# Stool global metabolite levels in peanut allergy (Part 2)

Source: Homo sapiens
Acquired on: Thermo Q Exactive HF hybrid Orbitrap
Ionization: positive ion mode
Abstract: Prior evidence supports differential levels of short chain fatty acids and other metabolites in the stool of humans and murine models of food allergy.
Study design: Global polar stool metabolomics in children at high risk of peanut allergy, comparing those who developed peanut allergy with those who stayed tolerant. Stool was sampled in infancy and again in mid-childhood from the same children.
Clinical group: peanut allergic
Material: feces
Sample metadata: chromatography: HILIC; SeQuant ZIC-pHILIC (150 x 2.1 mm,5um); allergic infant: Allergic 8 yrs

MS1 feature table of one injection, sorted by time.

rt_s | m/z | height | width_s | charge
606 | 236.1827 | 1.8e5 | 43 | -
606 | 315.1570 | 1.4e5 | 14 | -
606 | 90.0556 | 1.3e5 | 43 | -
606 | 283.1632 | 1.3e5 | 14 | -
606 | 158.0819 | 1.2e5 | 21 | -
606 | 316.1492 | 1.1e5 | 18 | -
608 | 177.0955 | 8.2e5 | 20 | -
608 | 229.1176 | 6.7e5 | 16 | -
608 | 248.1230 | 5.9e5 | 15 | 1
608 | 232.1170 | 4.6e5 | 12 | -
608 | 246.1437 | 3.2e5 | 17 | -
608 | 246.1460 | 3.2e5 | 21 | -
608 | 145.0976 | 2.9e5 | 10 | -
608 | 246.1517 | 1.8e5 | 14 | -
608 | 290.1221 | 1.4e5 | 66 | -
608 | 333.1672 | 1.3e5 | 13 | -
608 | 219.0975 | 1.2e5 | 15 | -
609 | 229.1193 | 7.3e5 | 15 | -
609 | 104.0901 | 6.9e5 | 9 | -
609 | 292.1375 | 1.9e5 | 31 | -
609 | 207.1419 | 1.8e5 | 14 | -
609 | 281.1486 | 1.6e5 | 15 | -
609 | 147.0228 | 1.3e5 | 9 | -
609 | 294.1169 | 1.1e5 | 13 | -
611 | 145.0978 | 3.7e5 | 11 | -
611 | 301.1382 | 2.1e5 | 17 | -
611 | 143.0821 | 1.7e5 | 6 | -
611 | 150.0589 | 1.6e5 | 12 | -
611 | 305.1361 | 1.4e5 | 17 | -
611 | 275.1335 | 1.1e5 | 23 | -
611 | 219.0986 | 1.1e5 | 12 | -
611 | 245.1206 | 1.1e5 | 12 | -
612 | 240.1240 | 5.6e5 | 25 | -
612 | 282.1323 | 3.8e5 | 17 | -
612 | 319.1528 | 3.6e5 | 20 | 1
612 | 278.1222 | 3.1e5 | 12 | -
612 | 150.0766 | 2.7e5 | 17 | -
612 | 301.1407 | 2.4e5 | 13 | -
612 | 347.0966 | 2.4e5 | 32 | 1
612 | 130.1593 | 2.2e5 | 14 | -
612 | 105.0683 | 2.1e5 | 17 | -
612 | 158.0930 | 1.8e5 | 16 | -
612 | 369.1681 | 1.6e5 | 9 | -
612 | 328.1378 | 1.5e5 | 17 | -
612 | 312.1458 | 1.5e5 | 24 | -
612 | 103.8192 | 1.4e5 | 14 | -
612 | 227.1037 | 1.3e5 | 17 | -
614 | 263.1308 | 8.1e5 | 16 | 1
614 | 371.1911 | 6.9e5 | 17 | 1
614 | 307.1485 | 4.6e5 | 11 | 1
614 | 319.1495 | 3.7e5 | 22 | 1
614 | 278.1249 | 2.6e5 | 20 | -
614 | 342.1377 | 1.7e5 | 23 | -
614 | 141.0663 | 1.5e5 | 27 | -
614 | 246.1826 | 1.4e5 | 17 | -
614 | 84.0451 | 1.3e5 | 8 | -
614 | 215.1021 | 1.2e5 | 21 | -
614 | 273.1095 | 1.2e5 | 21 | -
614 | 321.1644 | 1.1e5 | 13 | -
614 | 227.1020 | 1.1e5 | 21 | -
615 | 130.0504 | 6.9e5 | 11 | -
615 | 182.0818 | 5.7e5 | 11 | -
615 | 307.1514 | 4.4e5 | 11 | 1
615 | 373.2066 | 2.6e5 | 17 | -
615 | 226.0701 | 2.3e5 | 14 | -
615 | 312.1427 | 1.8e5 | 33 | -
615 | 342.1410 | 1.8e5 | 28 | -
615 | 141.0380 | 1.7e5 | 9 | -
615 | 388.2466 | 1.3e5 | 11 | -
615 | 104.0823 | 1.3e5 | 12 | -
617 | 371.1942 | 6.7e5 | 17 | 1
617 | 192.0873 | 5.3e5 | 19 | -
617 | 104.0522 | 5.2e5 | 11 | -
617 | 226.0685 | 2.9e5 | 14 | -
617 | 148.0609 | 2.8e5 | 14 | -
617 | 347.0931 | 2.6e5 | 44 | 1
617 | 261.1265 | 2.3e5 | 17 | -
617 | 217.1194 | 2.2e5 | 16 | -
617 | 373.2102 | 2.1e5 | 20 | -
617 | 302.1219 | 2.0e5 | 18 | -
617 | 311.1617 | 2.0e5 | 20 | -
617 | 147.0771 | 1.6e5 | 10 | -
617 | 188.0360 | 1.5e5 | 9 | -
617 | 246.1802 | 1.4e5 | 18 | -
617 | 104.3239 | 1.2e5 | 10 | -
617 | 166.1078 | 1.2e5 | 10 | -
617 | 369.1640 | 1.1e5 | 22 | -
617 | 388.2422 | 1.1e5 | 15 | -
618 | 144.1023 | 5.9e5 | 14 | -
618 | 282.1349 | 4.2e5 | 17 | -
618 | 276.1179 | 3.5e5 | 9 | -
618 | 274.0934 | 2.5e5 | 18 | -
618 | 130.1596 | 2.1e5 | 16 | -
618 | 311.1585 | 2.0e5 | 14 | -
618 | 150.0590 | 1.3e5 | 9 | -
618 | 256.1304 | 1.2e5 | 10 | -
618 | 255.1329 | 1.1e5 | 21 | -
620 | 268.1190 | 6.7e5 | 22 | -
620 | 104.0515 | 3.4e5 | 9 | -
620 | 272.1591 | 1.9e5 | 14 | -
